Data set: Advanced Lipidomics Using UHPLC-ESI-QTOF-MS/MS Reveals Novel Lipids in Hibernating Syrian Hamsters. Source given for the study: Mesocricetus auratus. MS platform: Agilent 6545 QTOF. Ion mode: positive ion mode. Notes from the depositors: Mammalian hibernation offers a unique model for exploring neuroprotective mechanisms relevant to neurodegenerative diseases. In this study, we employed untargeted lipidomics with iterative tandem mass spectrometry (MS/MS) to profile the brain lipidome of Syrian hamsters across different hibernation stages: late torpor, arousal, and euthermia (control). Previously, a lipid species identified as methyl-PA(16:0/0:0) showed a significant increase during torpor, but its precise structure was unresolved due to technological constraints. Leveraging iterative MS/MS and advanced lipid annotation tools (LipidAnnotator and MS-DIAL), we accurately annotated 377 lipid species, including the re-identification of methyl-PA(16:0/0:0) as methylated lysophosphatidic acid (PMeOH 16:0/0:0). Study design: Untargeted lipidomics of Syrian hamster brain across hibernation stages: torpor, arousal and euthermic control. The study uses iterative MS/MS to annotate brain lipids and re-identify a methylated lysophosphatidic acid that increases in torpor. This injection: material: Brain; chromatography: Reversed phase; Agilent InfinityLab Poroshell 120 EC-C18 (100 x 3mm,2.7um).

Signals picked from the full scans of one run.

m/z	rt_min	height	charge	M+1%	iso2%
343.296	7.41	6.9e2	-	-	-
695.589	7.41	5.5e2	-	-	-
518.493	7.41	1.6e3	1	39	-
415.274	7.41	1.1e3	1	37	-
758.624	7.42	2.1e3	1	48	15
866.628	7.42	1.1e3	-	-	-
682.556	7.42	8.3e2	1	57	-
722.554	7.42	1.7e3	1	46	-
410.324	7.42	1.0e3	-	-	-
984.491	7.42	1.0e3	-	-	-
727.581	7.42	6.2e2	1	48	-
783.564	7.42	5.4e2	-	-	-
1090.436	7.42	4.6e2	1	62	-
818.601	7.43	7.9e2	1	58	-
753.556	7.43	5.4e2	-	-	-
701.574	7.43	4.6e2	-	-	-
558.485	7.44	2.0e3	1	42	-
1039.313	7.45	6.7e2	-	-	-
585.482	7.45	6.5e2	-	-	-
998.287	7.45	7.0e2	1	71	70
213.008	7.45	4.8e2	-	-	-
903.491	7.46	1.4e3	-	-	-
760.567	7.46	7.0e2	-	-	-
399.318	7.46	5.3e2	-	-	-
828.551	7.47	1.4e3	1	69	-
1040.315	7.47	7.7e2	1	89	53
985.494	7.47	7.3e2	-	-	-
833.601	7.48	4.8e2	-	-	-
828.473	7.49	9.8e2	1	59	-
444.379	7.50	1.0e3	-	-	-
839.551	7.50	8.7e2	-	-	-
807.495	7.50	7.7e2	-	-	-
603.534	7.51	1.0e3	-	-	-
806.491	7.52	1.4e3	-	-	-
1235.842	7.53	1.0e3	1	87	-
747.566	7.53	7.1e2	-	-	-
689.545	7.53	5.0e2	-	-	-
751.572	7.54	2.0e3	1	48	-
520.333	7.54	5.1e2	-	-	-
148.097	7.54	1.9e3	-	-	-
604.537	7.54	5.5e2	-	-	-
830.609	7.54	4.6e2	-	-	-
542.514	7.56	9.0e2	-	-	-
667.561	7.56	9.0e2	1	52	-
720.596	7.57	4.8e2	-	-	-
195.122	7.58	1.2e3	-	-	-
719.593	7.58	7.8e2	-	-	-
736.572	7.59	6.0e2	-	-	-
340.393	7.59	4.7e2	-	-	-
223.116	7.62	1.2e3	-	-	-
845.620	7.63	7.0e2	-	-	-
360.362	7.64	6.1e2	-	-	-
786.564	7.64	5.3e2	-	-	-
431.393	7.64	4.6e2	-	-	-
844.617	7.65	1.2e3	-	-	-
184.170	7.65	5.1e2	-	-	-
767.532	7.67	6.1e2	-	-	-
628.499	7.67	4.6e2	-	-	-
808.486	7.68	2.0e3	-	-	-
461.285	7.68	6.1e2	-	-	-
822.575	7.69	1.6e3	1	52	-
890.489	7.69	5.1e2	-	-	-
787.507	7.70	1.9e3	-	-	-
809.490	7.70	1.2e3	-	-	-
771.564	7.70	5.6e2	-	-	-
415.273	7.70	4.5e2	-	-	-
868.616	7.70	7.4e2	-	-	-
833.510	7.70	5.1e2	-	-	-
385.378	7.70	4.8e2	-	-	-
391.351	7.71	4.6e2	-	-	-
341.263	7.72	7.7e2	-	-	-
869.620	7.72	4.6e2	-	-	-
810.525	7.73	1.6e3	1	51	-
377.329	7.73	4.5e2	-	-	-
388.317	7.73	4.8e2	-	-	-
776.579	7.75	6.2e2	-	-	-
832.507	7.75	9.6e2	-	-	-
785.643	7.76	7.3e2	-	-	-
236.128	7.76	4.8e2	-	-	-
691.510	7.77	9.3e2	-	-	-
755.621	7.77	8.7e2	-	-	-
727.586	7.77	7.8e2	-	-	-
864.652	7.77	5.2e2	-	-	-
772.629	7.77	1.8e3	1	49	-
794.611	7.77	1.2e3	1	43	-
896.550	7.77	6.3e2	1	53	-
854.488	7.77	5.7e2	-	-	-
784.640	7.78	1.4e3	-	-	-
726.587	7.78	9.3e2	-	-	-
690.506	7.78	2.0e3	-	-	-
816.622	7.78	1.6e3	-	-	-
241.003	7.78	4.8e2	-	-	-
779.601	7.78	4.7e2	-	-	-
804.551	7.80	1.8e3	1	51	-
754.618	7.80	1.4e3	-	-	-
294.206	7.81	5.3e2	-	-	-
790.549	7.81	8.1e2	-	-	-
685.477	7.81	5.5e2	1	55	-
165.055	7.81	4.9e2	-	-	-
680.522	7.82	1.6e3	1	49	-
